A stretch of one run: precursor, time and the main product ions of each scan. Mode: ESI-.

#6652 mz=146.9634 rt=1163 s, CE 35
Ion m/z    height
=====================
61.9863    100
68.9935    3

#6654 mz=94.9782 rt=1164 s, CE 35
Ion m/z    height
=====================
76.9678    39
77.9672    1
94.9783    100

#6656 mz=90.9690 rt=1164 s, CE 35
Ion m/z    height
=====================
59.9653    5
74.9886    100
75.9599    4
75.9880    3
90.9690    2

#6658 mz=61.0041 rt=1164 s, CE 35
Ion m/z    height
=====================
60.9911    100

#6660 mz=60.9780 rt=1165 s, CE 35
Ion m/z    height
=====================
60.9911    100

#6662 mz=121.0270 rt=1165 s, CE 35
Ion m/z    height
=====================
93.0323    100
94.0356    7
121.0271   40

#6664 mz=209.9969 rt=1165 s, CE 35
Ion m/z    height
=====================
62.0474    16
68.9936    100
86.0588    20
93.1243    16
104.9934   21
119.8782   17
121.0267   17
122.0307   23
135.9539   22
138.9853   18
166.0521   91
166.9913   65

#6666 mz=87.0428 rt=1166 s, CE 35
Ion m/z    height
=====================
85.9975    1
87.0429    100
87.0886    1

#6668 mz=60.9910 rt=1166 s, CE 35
Ion m/z    height
=====================
60.9910    100

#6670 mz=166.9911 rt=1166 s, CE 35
Ion m/z    height
=====================
68.9936    100
166.9911   6

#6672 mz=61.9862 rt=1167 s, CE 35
Ion m/z    height
=====================
60.9911    100
61.9863    36

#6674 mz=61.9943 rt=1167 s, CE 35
Ion m/z    height
=====================
60.9911    100
61.9863    41

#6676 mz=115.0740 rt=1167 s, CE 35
Ion m/z    height
=====================
59.0119    1
60.0056    1
71.0117    16
71.0481    1
83.0116    24
115.0741   100

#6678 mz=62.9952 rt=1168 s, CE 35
Ion m/z    height
=====================
61.9863    100
62.9953    10

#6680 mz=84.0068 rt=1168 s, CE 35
Ion m/z    height
=====================
54.0676    92
73.0898    100

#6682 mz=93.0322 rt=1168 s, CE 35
Ion m/z    height
=====================
65.0375    1
73.0093    3
74.9885    2
75.9880    2
75.9921    1
76.9854    3
77.9568    1
93.0322    100

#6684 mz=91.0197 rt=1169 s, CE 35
Ion m/z    height
=====================
59.9652    5
74.9885    100
75.9600    4
75.9882    4
91.0198    25

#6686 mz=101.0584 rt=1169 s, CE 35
Ion m/z    height
=====================
56.9938    20
60.9910    7
61.9863    3
101.0584   100

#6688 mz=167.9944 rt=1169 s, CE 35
Ion m/z    height
=====================
68.9936    100
69.9969    3

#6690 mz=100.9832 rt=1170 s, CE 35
Ion m/z    height
=====================
55.9545    4
56.9938    100
60.9911    36
61.9861    20
76.9380    4

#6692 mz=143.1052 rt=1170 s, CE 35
Ion m/z    height
=====================
68.9954    1
78.9978    3
97.0632    1
99.0427    1
99.0789    1
99.9233    3
100.0746   1
143.1053   100

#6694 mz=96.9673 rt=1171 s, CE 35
Ion m/z    height
=====================
78.9568    100
96.9673    19

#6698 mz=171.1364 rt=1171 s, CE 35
Ion m/z    height
=====================
127.0740   11
128.0773   1
171.1365   100

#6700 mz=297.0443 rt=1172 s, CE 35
Ion m/z    height
=====================
74.9885    2
89.0404    2
92.9989    3
149.0071   93
150.0063   5
223.0255   5
264.9821   49
265.9822   8
281.0136   29
282.0137   5
282.9923   9
297.0445   100

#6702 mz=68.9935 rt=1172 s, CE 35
Ion m/z    height
=====================
68.9936    100

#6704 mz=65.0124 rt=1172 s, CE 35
Ion m/z    height
=====================
63.9905    2
64.0045    1
65.0124    100

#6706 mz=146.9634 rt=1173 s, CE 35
Ion m/z    height
=====================
61.9863    100

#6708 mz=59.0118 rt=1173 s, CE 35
Ion m/z    height
=====================
57.9737    1
59.0118    100

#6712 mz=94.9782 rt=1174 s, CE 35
Ion m/z    height
=====================
76.9678    40
77.9674    2
94.9783    100

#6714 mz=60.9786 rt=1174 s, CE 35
Ion m/z    height
=====================
60.9910    100

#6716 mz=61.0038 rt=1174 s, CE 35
Ion m/z    height
=====================
60.9910    100

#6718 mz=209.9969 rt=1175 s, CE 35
Ion m/z    height
=====================
52.9319    12
68.9935    100
100.9371   14
103.9187   13
104.9934   30
121.0272   34
142.9898   24
148.1647   15
166.0520   76
166.9909   29
170.9852   24
183.8947   15

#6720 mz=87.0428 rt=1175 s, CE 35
Ion m/z    height
=====================
51.2376    1
87.0428    100

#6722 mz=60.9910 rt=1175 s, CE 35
Ion m/z    height
=====================
60.9911    100

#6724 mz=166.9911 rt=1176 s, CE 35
Ion m/z    height
=====================
68.9936    100
166.9910   6

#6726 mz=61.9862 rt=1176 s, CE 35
Ion m/z    height
=====================
60.9911    100
61.9863    27

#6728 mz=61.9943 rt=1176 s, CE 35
Ion m/z    height
=====================
60.9910    100
61.9863    33

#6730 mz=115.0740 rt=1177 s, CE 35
Ion m/z    height
=====================
59.0118    1
71.0116    15
83.0115    22
115.0740   100

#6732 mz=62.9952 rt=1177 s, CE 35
Ion m/z    height
=====================
61.9863    100
62.9953    14

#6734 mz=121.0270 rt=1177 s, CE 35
Ion m/z    height
=====================
93.0323    100
94.0356    6
121.0271   40

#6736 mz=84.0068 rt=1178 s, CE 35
Ion m/z    height
=====================
65.5975    98
69.3106    100

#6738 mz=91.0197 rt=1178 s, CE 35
Ion m/z    height
=====================
59.9652    5
74.9885    100
75.9599    5
75.9880    4
91.0198    27

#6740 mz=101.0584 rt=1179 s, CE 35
Ion m/z    height
=====================
56.9938    100
60.9911    41
61.9862    9
101.0584   82

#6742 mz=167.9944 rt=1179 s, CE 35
Ion m/z    height
=====================
68.9936    100
69.9969    3

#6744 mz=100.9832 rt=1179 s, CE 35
Ion m/z    height
=====================
56.9938    100
60.9911    33
61.9863    5

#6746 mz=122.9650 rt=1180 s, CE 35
Ion m/z    height
=====================
56.9938    100
59.9832    26
94.0357    6
114.9625   4
122.9650   5

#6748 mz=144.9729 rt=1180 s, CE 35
Ion m/z    height
=====================
56.9938    100
60.9911    9
61.9863    31
100.9833   13
101.9785   6

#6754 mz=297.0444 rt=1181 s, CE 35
Ion m/z    height
=====================
74.9884    3
92.9986    3
149.0070   100
150.0063   7
223.0257   5
264.9820   58
265.9821   9
281.0135   32
282.0124   5
282.9926   11
297.0445   78

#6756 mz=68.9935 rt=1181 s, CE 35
Ion m/z    height
=====================
68.9936    100

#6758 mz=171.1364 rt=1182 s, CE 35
Ion m/z    height
=====================
65.9938    4
78.9164    1
127.0742   9
171.1365   100

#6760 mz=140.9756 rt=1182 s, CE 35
Ion m/z    height
=====================
54.0812    5
56.9937    100
60.9911    27
74.9916    13
76.0278    7
99.0792    28
101.0585   11
140.9757   16

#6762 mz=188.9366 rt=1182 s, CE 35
Ion m/z    height
=====================
56.9938    100
59.9832    13
71.0091    2
114.9626   5
120.0429   13
162.9570   4
164.0329   6
188.9368   69

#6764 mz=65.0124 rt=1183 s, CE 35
Ion m/z    height
=====================
63.9906    1
64.0046    1
65.0124    100

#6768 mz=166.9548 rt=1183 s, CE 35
Ion m/z    height
=====================
68.9936    100

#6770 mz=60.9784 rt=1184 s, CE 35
Ion m/z    height
=====================
60.9911    100

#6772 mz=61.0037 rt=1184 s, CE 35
Ion m/z    height
=====================
60.9911    100

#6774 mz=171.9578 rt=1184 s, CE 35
Ion m/z    height
=====================
57.0788    5
65.9940    50
68.8943    5
127.0739   100
154.9447   15

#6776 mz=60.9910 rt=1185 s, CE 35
Ion m/z    height
=====================
60.9911    100

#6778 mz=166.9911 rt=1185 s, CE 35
Ion m/z    height
=====================
68.9936    100
166.9912   6

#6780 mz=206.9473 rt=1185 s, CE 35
Ion m/z    height
=====================
56.9938    28
58.9892    11
68.9936    100
75.0582    2
80.9145    3
82.0133    2
96.9640    3
101.0580   3
119.0477   3
130.0933   2
140.9753   3
162.9575   3
166.0514   3
166.9911   90
167.9937   3
177.0883   3
188.9368   23
206.9478   23

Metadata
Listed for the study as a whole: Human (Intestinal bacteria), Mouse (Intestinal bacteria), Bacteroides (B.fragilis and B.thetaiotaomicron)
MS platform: Thermo Q-Exactive HF
Study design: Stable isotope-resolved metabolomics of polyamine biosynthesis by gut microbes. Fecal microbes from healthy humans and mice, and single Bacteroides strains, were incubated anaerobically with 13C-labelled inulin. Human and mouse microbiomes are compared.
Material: microbial cells
Treatment: 13C-labelled inulin tracer
Time: 24 h
Method: HILIC-HRMS
Project: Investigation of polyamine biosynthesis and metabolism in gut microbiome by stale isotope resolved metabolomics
